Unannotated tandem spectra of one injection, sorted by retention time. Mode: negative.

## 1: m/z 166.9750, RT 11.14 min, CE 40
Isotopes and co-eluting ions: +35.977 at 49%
	78.9590: 1000
	68.9957: 500
	79.9573: 28
	151.0065: 23

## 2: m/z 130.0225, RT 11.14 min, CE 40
	95.4666: 1000
	83.6174: 983

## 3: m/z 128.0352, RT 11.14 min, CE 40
	128.0358: 1000
	108.2303: 561
	119.8729: 549
	54.5292: 497
	88.4138: 495
	53.4212: 488
	121.8938: 487

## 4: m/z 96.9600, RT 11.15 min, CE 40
	96.9600: 1000
	79.9573: 79
	78.9590: 27

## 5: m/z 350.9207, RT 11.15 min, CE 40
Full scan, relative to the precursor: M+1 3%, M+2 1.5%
	174.9567: 1000
	156.9461: 761
	78.9589: 207

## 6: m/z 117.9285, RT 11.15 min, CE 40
	117.9286: 1000
	100.9259: 274
	84.0292: 30
	74.4418: 28

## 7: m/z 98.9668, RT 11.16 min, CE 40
	98.9639: 1000
	81.9531: 406
	81.9616: 53
	79.9575: 30

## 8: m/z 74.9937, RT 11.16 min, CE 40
	59.9671: 1000
	74.9906: 760
	74.9940: 736
	73.0296: 83

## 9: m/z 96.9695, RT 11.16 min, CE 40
	79.9573: 1000
	78.9590: 261

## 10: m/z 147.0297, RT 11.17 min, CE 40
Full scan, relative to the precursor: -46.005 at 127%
	147.0291: 1000
	108.9695: 820
	50.3358: 817
	72.9024: 780
	66.5348: 722
	81.5628: 720

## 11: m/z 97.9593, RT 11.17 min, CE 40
	97.9591: 1000
	80.9568: 85
	80.9613: 23
	63.0950: 10

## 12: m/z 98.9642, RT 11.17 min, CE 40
	98.9641: 1000
	81.9532: 400
	79.9574: 36

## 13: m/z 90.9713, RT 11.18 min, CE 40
	74.9907: 1000
	59.9671: 67

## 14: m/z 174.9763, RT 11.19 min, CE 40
	156.9461: 1000
	78.9590: 434

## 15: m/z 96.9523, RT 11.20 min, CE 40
	79.9574: 1000
	78.9590: 118

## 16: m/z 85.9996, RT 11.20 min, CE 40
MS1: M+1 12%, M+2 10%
	85.9995: 1000
	62.5299: 73
	61.4769: 69
	83.5215: 66

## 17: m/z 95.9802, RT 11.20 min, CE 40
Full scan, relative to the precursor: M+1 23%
	77.9696: 1000
	95.9804: 364
	79.9574: 126
	78.9590: 106

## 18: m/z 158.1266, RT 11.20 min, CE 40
	78.9590: 1000
	158.1268: 476
	80.9633: 107
	79.9632: 67
	130.0660: 26
	128.0507: 24

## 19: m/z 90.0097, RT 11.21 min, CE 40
	90.0098: 1000
	89.9257: 191

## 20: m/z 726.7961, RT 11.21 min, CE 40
	374.8665: 1000
	356.8558: 417
	550.8320: 252
	278.8689: 187
	276.8893: 91
	304.2589: 86
	78.9590: 85
	432.4485: 53
	156.9458: 50
	498.1296: 43

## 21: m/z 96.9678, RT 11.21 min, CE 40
	79.9574: 1000

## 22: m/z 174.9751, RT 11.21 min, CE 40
	156.9461: 1000
	78.9590: 458

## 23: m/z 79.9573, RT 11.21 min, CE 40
	79.9574: 1000
	61.9882: 142

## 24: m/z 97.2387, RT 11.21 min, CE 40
	79.9573: 1000

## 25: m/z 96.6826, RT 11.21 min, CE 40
	79.9573: 1000

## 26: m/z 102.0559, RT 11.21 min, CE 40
	102.0562: 1000
	73.0293: 801
	98.9807: 548
	80.1016: 475
	64.9770: 470

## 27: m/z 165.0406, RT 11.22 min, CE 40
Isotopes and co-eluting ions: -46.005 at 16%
	149.0095: 1000
	165.0409: 252
	121.0294: 205
	74.9906: 83
	75.0087: 69
	91.0219: 47
	150.0323: 38
	93.0014: 28
	83.0842: 22

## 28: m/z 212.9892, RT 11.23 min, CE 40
	126.9887: 1000
	78.9589: 249
	125.0093: 152
	144.9992: 141
	187.0101: 83
	141.0042: 79
	168.9995: 68
	141.9758: 55
	197.9930: 48
	74.9937: 37

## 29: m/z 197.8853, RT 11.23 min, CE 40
	117.9287: 1000
	197.8841: 91
	116.9286: 81
	97.9589: 55
	98.9557: 52
	96.9601: 27
	78.9591: 24

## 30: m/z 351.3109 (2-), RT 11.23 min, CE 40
	174.9567: 1000
	156.9462: 625
	78.9589: 119
	342.3060: 47

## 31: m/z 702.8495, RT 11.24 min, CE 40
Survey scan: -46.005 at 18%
	174.9567: 1000
	156.9461: 657
	350.9207: 412
	78.9592: 120
	78.9253: 109
	166.7956: 95
	368.8727: 87
	182.1923: 75

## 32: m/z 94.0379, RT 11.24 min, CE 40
	94.0378: 1000
	76.9699: 142
	66.0347: 68
	78.9591: 34

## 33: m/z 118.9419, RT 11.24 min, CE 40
	118.9418: 1000
	95.9525: 309
	102.9235: 181
	101.9244: 131

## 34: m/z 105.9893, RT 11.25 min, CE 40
	59.9963: 1000
	78.9589: 213
	105.9893: 134

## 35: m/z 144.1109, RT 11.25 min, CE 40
	144.1110: 1000
	71.2406: 659
	121.7510: 610
	108.0519: 604
	51.1142: 525

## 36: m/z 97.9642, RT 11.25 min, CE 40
	80.9568: 1000
	80.9616: 156

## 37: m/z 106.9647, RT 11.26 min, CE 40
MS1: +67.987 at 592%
	78.9591: 1000
	89.9257: 409
	76.9798: 260

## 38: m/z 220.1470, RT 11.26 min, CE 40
	220.1472: 1000
	205.1234: 284
	148.0527: 64
	115.9213: 17
	99.9255: 14
	156.9601: 11
	55.0443: 10
	55.0469: 10
	162.9302: 9
	55.0389: 8

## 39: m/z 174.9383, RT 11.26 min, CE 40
	156.9461: 1000
	78.9590: 422

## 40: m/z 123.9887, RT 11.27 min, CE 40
	78.9588: 1000
	94.0299: 846

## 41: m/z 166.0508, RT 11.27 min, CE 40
	166.0540: 1000
	79.9573: 520
	78.9590: 76
	136.0531: 58
	150.0098: 39
	80.9650: 34
	68.9955: 28
	149.0482: 15
	121.0291: 13

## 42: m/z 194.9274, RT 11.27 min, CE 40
	96.9600: 1000

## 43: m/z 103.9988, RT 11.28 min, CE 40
	60.0089: 1000
	71.3771: 689
	52.4255: 669
	63.4925: 655
	50.4387: 626
	88.3031: 615
	59.5055: 583
	67.6201: 578

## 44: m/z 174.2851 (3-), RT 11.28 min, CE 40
	156.9459: 1000
	78.9590: 248

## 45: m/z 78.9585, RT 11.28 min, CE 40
	78.9590: 1000
	78.9188: 7

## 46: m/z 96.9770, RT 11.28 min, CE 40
	79.9573: 1000
	78.9591: 94

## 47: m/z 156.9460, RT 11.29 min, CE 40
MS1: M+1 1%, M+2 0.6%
	78.9590: 1000
	156.9460: 812

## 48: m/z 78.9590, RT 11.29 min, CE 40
	78.9590: 1000
	78.9188: 7

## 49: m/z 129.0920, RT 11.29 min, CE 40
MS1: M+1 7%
	129.0922: 1000
	101.4942: 142
	97.4916: 135
	60.5072: 131
	67.1225: 130

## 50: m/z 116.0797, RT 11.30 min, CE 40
	99.9257: 1000
	52.4188: 178
	116.0801: 159
	52.4057: 143
	56.1724: 129
	60.5245: 127
	80.2286: 125
	84.3164: 118

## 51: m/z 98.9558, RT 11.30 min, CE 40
	98.9560: 1000
	81.9531: 72
	81.9614: 13
	79.9571: 7

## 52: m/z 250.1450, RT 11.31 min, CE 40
	250.1450: 1000
	78.9590: 265
	231.8740: 237
	216.8515: 154
	178.0505: 107
	232.8714: 66
	218.1196: 50
	244.8569: 45
	170.8796: 38
	234.1134: 34

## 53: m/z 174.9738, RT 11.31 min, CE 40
	156.9460: 1000
	78.9590: 437

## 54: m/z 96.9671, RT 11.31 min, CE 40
	79.9573: 1000
	78.9590: 184
	72.8752: 82

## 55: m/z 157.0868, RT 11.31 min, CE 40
	78.9590: 1000

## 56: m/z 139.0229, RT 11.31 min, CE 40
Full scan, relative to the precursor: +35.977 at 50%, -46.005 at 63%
	139.0233: 1000
	109.0249: 358
	94.9808: 137
	58.0151: 116

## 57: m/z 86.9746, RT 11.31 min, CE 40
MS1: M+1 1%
	78.9590: 1000

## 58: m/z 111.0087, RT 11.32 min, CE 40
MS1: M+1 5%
	111.0089: 1000
	67.0190: 532
	65.9986: 147
	98.9462: 94
	81.0535: 91

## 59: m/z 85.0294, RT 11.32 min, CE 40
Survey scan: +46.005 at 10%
	85.0295: 1000
	59.6354: 165
	62.7984: 164
	63.0368: 156

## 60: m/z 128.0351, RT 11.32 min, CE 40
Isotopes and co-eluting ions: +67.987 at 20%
	128.0350: 1000
	51.2673: 297
	124.5433: 285
	112.1635: 251

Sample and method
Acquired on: Thermo Q Exactive HF-X Orbitrap
Method: negative ion data-dependent MS/MS
Run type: pooled QC
Run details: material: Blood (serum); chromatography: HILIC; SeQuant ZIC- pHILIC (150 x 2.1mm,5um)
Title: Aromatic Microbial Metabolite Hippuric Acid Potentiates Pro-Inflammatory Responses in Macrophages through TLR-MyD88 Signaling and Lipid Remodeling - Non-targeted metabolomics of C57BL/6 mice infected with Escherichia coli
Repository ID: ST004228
